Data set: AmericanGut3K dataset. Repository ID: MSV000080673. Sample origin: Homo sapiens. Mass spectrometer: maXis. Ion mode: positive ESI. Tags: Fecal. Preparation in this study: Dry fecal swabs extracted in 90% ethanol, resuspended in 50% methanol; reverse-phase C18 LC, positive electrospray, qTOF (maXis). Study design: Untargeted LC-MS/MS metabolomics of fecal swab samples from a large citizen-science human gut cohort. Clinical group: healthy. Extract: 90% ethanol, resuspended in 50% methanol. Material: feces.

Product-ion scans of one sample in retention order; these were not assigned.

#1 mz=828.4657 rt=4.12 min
vs [50-100%]: 828.4630
m [4-15%]: 115.0534 133.0866 164.9184 169.0981 291.1765 303.1527 339.1857 382.4615 387.2511 392.2347 434.1749 476.1524 551.2924 553.7064 639.3649 759.1168 761.3214 774.8764 824.5032 825.2592 825.5074

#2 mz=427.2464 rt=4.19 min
vs [50-100%]: 427.2480
m [4-15%]: 117.0849 134.0996 168.1027 178.1127 197.1280 215.1290 221.1345 228.1510 271.2050 284.1656 305.1296 307.2436 335.2188 341.2586 342.2982 365.1422 385.0263 424.2818 425.2570 425.2859
w [0-4%]: 121.0776

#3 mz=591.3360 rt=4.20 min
vs [50-100%]: 591.3340
s [15-50%]: 589.3027
m [4-15%]: 89.0592 133.0870 166.0890 177.1103 199.1352 200.1355 243.1507 299.1341 333.1331 346.1928 349.1794 415.2554 464.2118 465.2237 466.2309 511.2002 527.1994 539.3593 554.6353 588.3260

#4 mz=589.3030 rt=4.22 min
vs [50-100%]: 465.2271 589.3074
s [15-50%]: 199.1335 221.1378 299.1427 333.1802 334.1899 348.2065 375.2445 406.2136 421.2383 464.2182 466.2311 551.3394 558.0217 586.3851 586.8114 587.3819
m [4-15%]: 146.0953 330.6697 413.2276 586.3189

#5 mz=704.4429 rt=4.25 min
vs [50-100%]: 229.1420 704.4505
s [15-50%]: 230.1414
m [4-15%]: 89.0572 117.0899 131.0708 133.0695 133.0891 154.9331 222.7956 254.1574 255.1589 271.1410 273.1732 295.1556 429.1309 522.3013 530.2991 643.9994 644.0416 669.3915 687.4106

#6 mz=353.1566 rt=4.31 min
vs [50-100%]: 353.1596
s [15-50%]: 235.1326 293.1382
m [4-15%]: 91.0568 97.0565 109.0961 129.0683 135.0829 147.0802 151.1077 171.1175 188.0654 196.1254 204.0244 234.1190 239.1876 241.1154 253.0754 255.0453 263.1284 311.1657 351.2134

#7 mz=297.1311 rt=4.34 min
vs [50-100%]: 297.1326
s [15-50%]: 235.1335 237.1147
m [4-15%]: 83.0489 95.0838 124.0768 134.9738 141.1022 154.9349 155.1017 165.1147 192.1806 199.0155 215.1323 236.1409 273.0722 278.1469 279.1211 279.2443 286.1404 295.1608 295.2204

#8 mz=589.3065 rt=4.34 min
vs [50-100%]: 346.1904 464.2201 465.2256 466.2386
s [15-50%]: 147.1022 221.1335 224.1001 299.1401 316.1686 333.1804 348.2052 406.2119 407.2135 421.2411 447.2164 467.2308 495.2271 564.3765 586.0468 586.3677 587.3218 587.4133

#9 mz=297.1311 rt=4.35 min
vs [50-100%]: 297.1314
m [4-15%]: 84.0819 85.0641 95.0855 119.0846 121.1183 133.1021 137.0963 143.0944 149.1286 161.0937 214.9147 215.1285 237.1045 237.1483 238.1045 250.9316 277.2237 279.1392 291.1225 292.9727 295.1530

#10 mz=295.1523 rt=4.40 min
vs [50-100%]: 295.1533
s [15-50%]: 153.1277
m [4-15%]: 81.0687 95.0443 96.0908 100.0844 107.0612 109.1037 131.0922 151.1184 154.1280 177.0841 180.9872 181.0608 198.1301 205.1189 225.1292 235.1228 248.8424 251.1661 293.1420 293.2110

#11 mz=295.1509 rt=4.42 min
vs [50-100%]: 295.1506
m [4-15%]: 77.0378 79.0570 83.0848 120.0801 135.1215 151.1082 153.1292 171.1453 181.0605 247.9807 250.9424 251.1744 256.0631 293.2094
w [0-4%]: 235.1343

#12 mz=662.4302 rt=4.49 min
vs [50-100%]: 143.1053 662.4383
s [15-50%]: 89.0580
m [4-15%]: 109.0982 129.0560 181.1246 224.1213 257.1811 265.1570 422.3491 461.2496 560.7632 563.3571 609.3517 618.4001 628.8450 641.0095 645.3909 645.4316 646.8406 660.3799 660.4464

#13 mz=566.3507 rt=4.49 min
vs [50-100%]: 132.0816 178.0862 566.3531
s [15-50%]: 429.2083 545.1998 564.3693
m [4-15%]: 123.0841 179.0873 212.1327 227.0449 285.1687 315.0340 359.1142 411.1980 417.7636 427.1909 431.2505 531.2346 547.3255 563.6362 564.3345 564.6385

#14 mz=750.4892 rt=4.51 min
vs [50-100%]: 143.1048 750.4808
s [15-50%]: 177.1094 237.0785 323.2523
m [4-15%]: 90.0572 99.0772 129.0687 151.0747 179.0369 187.1465 191.0839 257.0995 385.0789 429.1386 512.3404 577.2017 628.3259 652.1965 663.4708 689.7296 748.9359

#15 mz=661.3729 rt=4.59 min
vs [50-100%]: 661.3792
m [4-15%]: 87.0438 122.9372 124.0764 129.0640 133.0898 225.1523 227.1604 238.1280 254.1350 276.1647 309.1890 329.6699 343.2210 345.8266 355.1997 357.2914 364.0907 517.2709 605.3904 658.4483 659.2906

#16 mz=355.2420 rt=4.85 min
vs [50-100%]: 355.2462
m [4-15%]: 81.0705 105.0669 135.1145 147.1144 175.0728 179.9875 225.2260 227.0785 231.1244 250.1562 251.1185 261.1835 277.1057 281.1346 296.9206 313.7372 318.2945 335.2276 337.2168 338.1777 353.1909

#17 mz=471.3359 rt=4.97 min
vs [50-100%]: 171.1377
s [15-50%]: 453.3056
m [4-15%]: 172.1412 454.3083 471.3361
w [0-4%]: 89.0592 133.0859 177.1098 303.2135 469.2033

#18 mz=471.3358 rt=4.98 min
vs [50-100%]: 171.1377
s [15-50%]: 453.3061
m [4-15%]: 172.1410 454.3104 471.3369
w [0-4%]: 89.0589 133.0857 173.1460 177.1116 469.2002

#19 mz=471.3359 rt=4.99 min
vs [50-100%]: 171.1382
s [15-50%]: 453.3049
m [4-15%]: 172.1406 454.3097 471.3387
w [0-4%]: 89.0592 133.0852 177.1124 455.3087

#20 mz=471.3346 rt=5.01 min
vs [50-100%]: 171.1379
s [15-50%]: 453.3064
m [4-15%]: 172.1417 454.3086 471.3309
w [0-4%]: 89.0587 133.0857 177.1133 303.2160

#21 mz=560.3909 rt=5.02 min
vs [50-100%]: 171.1378
s [15-50%]: 541.3585 558.3843
m [4-15%]: 89.0593 133.0854 172.1410 542.3613
w [0-4%]: 177.1113 221.1376 303.2165 419.2225 543.3624 560.3898

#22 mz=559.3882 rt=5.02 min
vs [50-100%]: 171.1379
s [15-50%]: 541.3587 559.3886
m [4-15%]: 89.0591 133.0861 172.1415 542.3619
w [0-4%]: 173.1456 177.1121 215.1629 221.1395 303.2169 543.3640

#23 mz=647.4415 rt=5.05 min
vs [50-100%]: 171.1378
s [15-50%]: 629.4120 647.4414
m [4-15%]: 89.0598 133.0853 172.1415 630.4133
w [0-4%]: 173.1432 177.1111 215.1647 221.1401 265.1653 303.2166 507.2769 631.4160

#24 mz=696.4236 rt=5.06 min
vs [50-100%]: 696.4232
w [0-4%]: 171.1379 551.3005 693.4691

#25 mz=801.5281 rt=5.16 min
vs [50-100%]: 411.2508
s [15-50%]: 412.2547 413.2662
m [4-15%]: 391.2854 414.2703 799.5147 801.5274
w [0-4%]: 309.2574 355.2657 373.2739 392.2884 406.2942 407.2961 408.3120 415.2725 429.2589 431.2807 798.4485

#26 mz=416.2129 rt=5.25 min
vs [50-100%]: 119.0849
s [15-50%]: 135.0799
m [4-15%]: 107.0845 120.0878 416.2177
w [0-4%]: 87.0446 91.0583 111.0384 115.0542 135.1075 147.0709 172.0605 197.1244 235.0458 260.9949 281.1353 304.1241 373.1833 396.3428 397.3100 401.3386 409.1570

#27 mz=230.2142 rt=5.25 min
vs [50-100%]: 230.2104
s [15-50%]: 202.2160 212.2009
m [4-15%]: 97.0969 184.2019 184.9560 203.2172 204.2226 212.1659 213.0773 213.2117

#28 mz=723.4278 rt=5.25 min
vs [50-100%]: 411.2510
s [15-50%]: 412.2540
m [4-15%]: 335.1649 335.2174 337.2345 413.2536 429.2760 437.1936 445.2271 721.4343 723.4267
w [0-4%]: 157.0989 183.1205 195.1199 325.1877 325.2578 333.2073 372.2527 373.2727 427.2190 438.1880 704.3069

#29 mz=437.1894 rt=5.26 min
vs [50-100%]: 307.2731 349.0901 367.2457 412.1185 412.2038 414.1600
s [15-50%]: 121.0297 127.1162 156.0971 157.0964 191.1783 203.0250 209.1573 271.1956 295.0160 303.1107 343.2727 357.1672 379.2453 391.1421 430.1350 431.1473

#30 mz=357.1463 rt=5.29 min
vs [50-100%]: 357.1438
m [4-15%]: 89.0594 105.0482 119.0676 124.0851 145.1008 161.1269 171.1130 175.1466 198.1420 235.1704 257.2366 269.1368 311.1533 313.2264 314.1138 314.1798 337.2344 341.2528 355.1559 355.2561 355.2862

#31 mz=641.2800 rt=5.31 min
vs [50-100%]: 641.2779
s [15-50%]: 199.1452 581.2556 639.2952
m [4-15%]: 131.0868 147.1190 200.1492 259.1717 313.2797 323.2612 324.2593 329.1841 338.0054 341.1740 357.6944 519.2571 520.2614 521.2755 526.2957 569.3455 579.2701 582.2513

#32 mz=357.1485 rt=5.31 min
vs [50-100%]: 357.1449
m [4-15%]: 83.0895 112.0754 121.0998 145.0496 148.1202 162.1346 167.0524 178.1709 190.0985 195.1312 195.1508 239.0803 255.2027 256.2216 311.2015 332.3006 341.2235 344.2698 344.8950 355.2062 355.2652

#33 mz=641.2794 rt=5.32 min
vs [50-100%]: 641.2823
s [15-50%]: 199.1497 323.2489 579.2773 581.2640 639.3002
m [4-15%]: 115.0609 118.0722 133.0992 145.0976 295.2127 401.1904 411.7648 412.7354 461.2090 462.2179 521.2393 522.2407 580.2728 582.2638 638.2838 639.2404

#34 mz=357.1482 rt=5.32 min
vs [50-100%]: 357.1471
m [4-15%]: 109.1025 110.0217 123.1176 161.1315 185.0622 187.0344 187.1590 215.1785 261.1828 273.1848 275.1269 294.2812 297.3213 303.2217 315.1786 337.2230 342.2014 355.2043 355.2449
w [0-4%]: 83.0509 157.0555

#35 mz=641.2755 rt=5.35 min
vs [50-100%]: 641.2777
s [15-50%]: 185.1563 199.1455 639.3008
m [4-15%]: 128.0633 133.1018 143.0872 171.1191 200.1564 257.1945 259.1770 303.2415 422.5082 461.2169 519.2527 520.2504 521.2323 579.2809 580.2753 581.2460 582.2618 639.4340

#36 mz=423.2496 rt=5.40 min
vs [50-100%]: 423.2504
m [4-15%]: 84.0168 109.0990 123.1024 132.0817 135.0793 151.0712 163.1521 179.0911 184.0702 241.1467 279.1982 295.2023 305.2209 336.8485 339.0404 357.1398 362.2700 363.1771 373.2330 409.2234 421.2635

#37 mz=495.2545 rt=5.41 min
vs [50-100%]: 495.2564
s [15-50%]: 175.1498 377.1900 435.2371
m [4-15%]: 93.0696 119.0837 133.1023 176.1547 184.0743 235.1706 353.7664 356.2119 357.1494 375.2217 377.2371 415.2266 437.2132 446.1797 448.1457 461.3195 479.3328 493.2371

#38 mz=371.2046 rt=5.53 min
vs [50-100%]: 371.1998
s [15-50%]: 337.2593
m [4-15%]: 79.0547 85.0618 106.0645 117.0119 118.9834 137.0044 138.0594 171.1165 179.0652 241.1568 245.1548 261.1866 280.9936 293.2092 328.1965 346.2096 347.2238 355.2610 356.2598 369.2156

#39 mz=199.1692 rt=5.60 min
vs [50-100%]: 199.1704
m [4-15%]: 86.1023 99.0793 114.9743
w [0-4%]: 83.0837

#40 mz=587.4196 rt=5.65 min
vs [50-100%]: 199.1693
s [15-50%]: 569.3881
m [4-15%]: 89.0600 133.0848 200.1734 570.3923 587.4203
w [0-4%]: 177.1138 201.1754 331.2492 419.2248

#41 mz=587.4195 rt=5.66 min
vs [50-100%]: 199.1693
s [15-50%]: 569.3885 587.4195
m [4-15%]: 89.0592 133.0858 200.1728 570.3935
w [0-4%]: 177.1112 201.1739 331.2488 571.3994

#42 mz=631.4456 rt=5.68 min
vs [50-100%]: 199.1691
s [15-50%]: 631.4463
m [4-15%]: 89.0591 133.0855 200.1728 613.4169 614.4216
w [0-4%]: 177.1120 331.2456 463.2493 615.4178

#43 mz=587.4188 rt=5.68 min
vs [50-100%]: 199.1692
m [4-15%]: 200.1728 569.3884 570.3933 587.4207
w [0-4%]: 89.0592 133.0855 177.1116 201.1753 331.2476 419.2260

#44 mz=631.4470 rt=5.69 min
vs [50-100%]: 199.1695
s [15-50%]: 631.4464
m [4-15%]: 89.0589 133.0857 200.1732 613.4156 614.4189
w [0-4%]: 177.1119 201.1738 243.1977 331.2487 463.2485 615.4281

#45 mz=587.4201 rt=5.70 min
vs [50-100%]: 199.1691
s [15-50%]: 569.3894
m [4-15%]: 89.0592 133.0860 200.1729 570.3939 587.4185
w [0-4%]: 177.1115 201.1775 331.2476 571.3926

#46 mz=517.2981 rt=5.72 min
vs [50-100%]: 184.0727 517.2984
s [15-50%]: 104.1070
m [4-15%]: 125.0003 337.2712 363.1700 460.2879 502.3276
w [0-4%]: 86.0944 98.8883 123.0740 149.0946 189.1634 199.1676 200.1743 253.1204 258.1094 451.1491 459.3036 468.8165 469.2847 472.1955

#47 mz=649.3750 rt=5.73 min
vs [50-100%]: 649.3797
m [4-15%]: 647.4390
w [0-4%]: 121.1028 129.0724 133.0847 133.1006 188.0999 199.1700 227.1842 287.2011 317.0604 319.1315 363.1636 370.1359 527.2730 572.8304 574.3350 587.3010 591.3832 592.3879 593.2972 646.4281

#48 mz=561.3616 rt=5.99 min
vs [50-100%]: 561.3614
s [15-50%]: 558.3706
m [4-15%]: 177.1140 213.1850 276.2068 558.3321 559.3676
w [0-4%]: 96.0874 133.0841 177.1628 191.0392 209.1243 210.1206 213.2231 339.2654 429.2457 463.3054 483.3069 512.8337 513.2131 545.3016 556.3608

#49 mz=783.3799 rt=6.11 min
vs [50-100%]: 781.4001 783.3820
s [15-50%]: 157.0996 603.3105 721.3744 723.3463 779.5072
m [4-15%]: 113.0909 197.1279 243.1479 421.2674 499.2060 543.3019 544.2933 601.3248 648.3649 661.3549 663.3393 779.3735 780.3931 780.5189 781.5317

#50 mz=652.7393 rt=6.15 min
vs [50-100%]: 652.7375
s [15-50%]: 87.0444 89.0598 117.0930 121.0631 127.1455 133.0868 144.0790 171.1390 177.1100 221.1434 232.1343 243.1154 247.2059 291.2334 293.1666 375.2180 491.2885 647.0668 647.3844 650.7505 651.0817

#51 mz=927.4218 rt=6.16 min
vs [50-100%]: 927.4205
s [15-50%]: 867.4106 925.4484
m [4-15%]: 147.1208 291.2356 305.2266 747.3675 749.4509 807.3702 807.4365 865.4042 866.4287 868.4095 869.4125 923.0790 923.4189 923.4825 923.5927 924.0787 924.4691 924.5772 925.5612

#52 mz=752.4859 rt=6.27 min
vs [50-100%]: 752.4862
w [0-4%]: 227.2015 228.2049 551.3036

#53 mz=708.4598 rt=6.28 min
vs [50-100%]: 708.4598
w [0-4%]: 133.0855 507.2778

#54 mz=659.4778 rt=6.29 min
vs [50-100%]: 227.2008
s [15-50%]: 228.2038 659.4780
m [4-15%]: 89.0592 133.0855 641.4483
w [0-4%]: 177.1124 229.2058 463.2509 597.4217 642.4518

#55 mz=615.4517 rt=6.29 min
vs [50-100%]: 227.2008
s [15-50%]: 228.2039 615.4514
m [4-15%]: 89.0591 133.0856 597.4214 598.4244
w [0-4%]: 177.1113 221.1377 229.2078 419.2259

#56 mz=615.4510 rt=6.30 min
vs [50-100%]: 227.2005
s [15-50%]: 597.4210 615.4512
m [4-15%]: 89.0592 133.0856 228.2042 598.4241
w [0-4%]: 177.1113 221.1390 229.2063 419.2242 553.3946 599.4269

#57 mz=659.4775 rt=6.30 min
vs [50-100%]: 227.2007
s [15-50%]: 228.2039 659.4781
m [4-15%]: 89.0594 133.0855 641.4479
w [0-4%]: 177.1127 221.1378 229.2074 463.2515 597.4214 642.4510

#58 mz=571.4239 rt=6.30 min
vs [50-100%]: 227.2006
s [15-50%]: 228.2042
m [4-15%]: 553.3948 571.4238
w [0-4%]: 89.0592 133.0860 177.1116 229.2081 375.1999 554.3980

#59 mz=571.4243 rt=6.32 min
vs [50-100%]: 227.2008
s [15-50%]: 228.2037
m [4-15%]: 89.0592 133.0857 553.3954 554.3984 571.4243
w [0-4%]: 177.1121 229.2063

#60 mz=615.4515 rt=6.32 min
vs [50-100%]: 227.2008
s [15-50%]: 228.2038
m [4-15%]: 89.0591 133.0858 597.4211 598.4240 615.4514
w [0-4%]: 177.1124 221.1397 229.2057 419.2237 553.3945 599.4265

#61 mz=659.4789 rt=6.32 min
vs [50-100%]: 227.2006
s [15-50%]: 228.2038 659.4764
m [4-15%]: 89.0595 133.0858 641.4474
w [0-4%]: 177.1115 229.2056 359.2770 463.2513 597.4233 642.4500

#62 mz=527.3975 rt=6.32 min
vs [50-100%]: 227.2005
s [15-50%]: 228.2043 509.3683
m [4-15%]: 510.3736 527.3978
w [0-4%]: 89.0592 133.0853 177.1132 229.2061

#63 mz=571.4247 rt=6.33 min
vs [50-100%]: 227.2006
s [15-50%]: 228.2040 553.3945
m [4-15%]: 133.0855 554.3986 571.4246
w [0-4%]: 89.0590 177.1125 229.2062
